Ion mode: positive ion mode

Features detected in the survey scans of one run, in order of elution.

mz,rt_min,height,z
540.604,16.62,6.1e3,-
355.099,16.65,2.6e4,-
355.094,16.65,2.2e4,-
381.035,16.65,2.1e4,-
811.876,16.65,6.7e3,-
818.898,16.68,6.9e3,-
391.284,16.71,9.3e3,-
812.415,16.76,9.1e3,-
189.018,16.79,9.2e3,-
195.087,16.83,1.5e4,-
304.636,16.83,7.1e3,-
143.118,16.86,1.1e4,-
811.439,16.86,7.3e3,-
810.955,16.86,6.0e3,-
188.019,16.89,1.3e4,-
378.017,16.89,5.2e3,-
249.206,16.92,1.4e4,-
142.097,16.92,9.3e3,-
551.852,17.01,9.4e3,-
381.035,17.07,2.0e4,-
199.029,17.07,1.2e4,-
1139.650,17.10,9.9e3,-
172.133,17.10,9.3e3,-
811.878,17.10,6.7e3,-
612.288,17.10,6.4e3,-
405.460,17.10,5.4e3,-
198.185,17.13,1.5e4,-
117.590,17.13,7.4e3,-
235.173,17.13,4.3e3,-
304.645,17.16,6.8e3,-
381.035,17.24,2.0e4,-
117.590,17.24,6.5e3,-
555.052,17.31,2.7e4,-
1057.341,17.31,2.4e4,-
483.106,17.31,2.3e4,-
1034.946,17.31,2.2e4,-
1074.367,17.31,1.5e4,-
294.264,17.31,1.2e4,-
142.097,17.34,7.3e3,-
235.190,17.34,4.4e3,-
309.997,17.37,1.0e4,-
380.036,17.46,1.2e4,-
224.011,17.46,1.1e4,-
381.035,17.49,2.3e4,-
198.185,17.49,1.1e4,-
188.016,17.52,1.5e4,-
195.087,17.52,1.4e4,-
199.029,17.52,1.1e4,-
143.118,17.55,1.2e4,-
249.206,17.58,1.4e4,-
224.185,17.58,1.4e4,-
324.207,17.61,8.7e3,-
405.459,17.61,5.2e3,-
235.174,17.65,5.2e3,-
1125.684,17.70,1.3e4,-
195.087,17.73,1.1e4,-
405.460,17.73,7.0e3,-
1123.595,17.73,5.4e3,-
378.017,17.73,3.7e3,-
382.039,17.76,6.0e3,-
559.363,17.79,6.5e3,-
308.000,17.83,1.4e4,-
380.041,17.83,6.9e3,-
304.646,17.86,6.9e3,-
540.593,17.86,6.7e3,-
195.087,17.89,1.3e4,-
812.417,17.89,1.2e4,-
117.590,17.89,7.9e3,-
172.133,17.89,6.4e3,-
1147.755,17.94,2.3e4,-
405.201,17.94,6.7e3,-
224.185,17.97,1.4e4,-
249.206,18.00,1.2e4,-
540.938,18.04,1.0e4,-
1118.764,18.04,9.5e3,-
469.339,18.04,7.2e3,-
1101.762,18.04,7.2e3,-
405.209,18.04,6.7e3,-
199.029,18.07,1.1e4,-
143.118,18.07,1.0e4,-
188.019,18.18,1.4e4,-
811.877,18.18,7.7e3,-
378.018,18.18,6.6e3,-
657.264,18.18,4.0e3,-
470.356,18.22,2.6e4,-
143.118,18.22,1.1e4,-
224.011,18.22,7.9e3,-
380.041,18.22,7.5e3,-
381.035,18.25,2.3e4,-
189.018,18.25,9.2e3,-
195.088,18.28,1.5e4,-
1104.704,18.28,1.0e4,-
391.284,18.28,9.6e3,-
223.449,18.28,8.2e3,-
1139.650,18.28,8.1e3,-
405.698,18.28,5.4e3,-
117.590,18.31,9.6e3,-
382.029,18.34,1.8e4,-
810.452,18.38,8.1e3,-
235.173,18.38,6.3e3,-
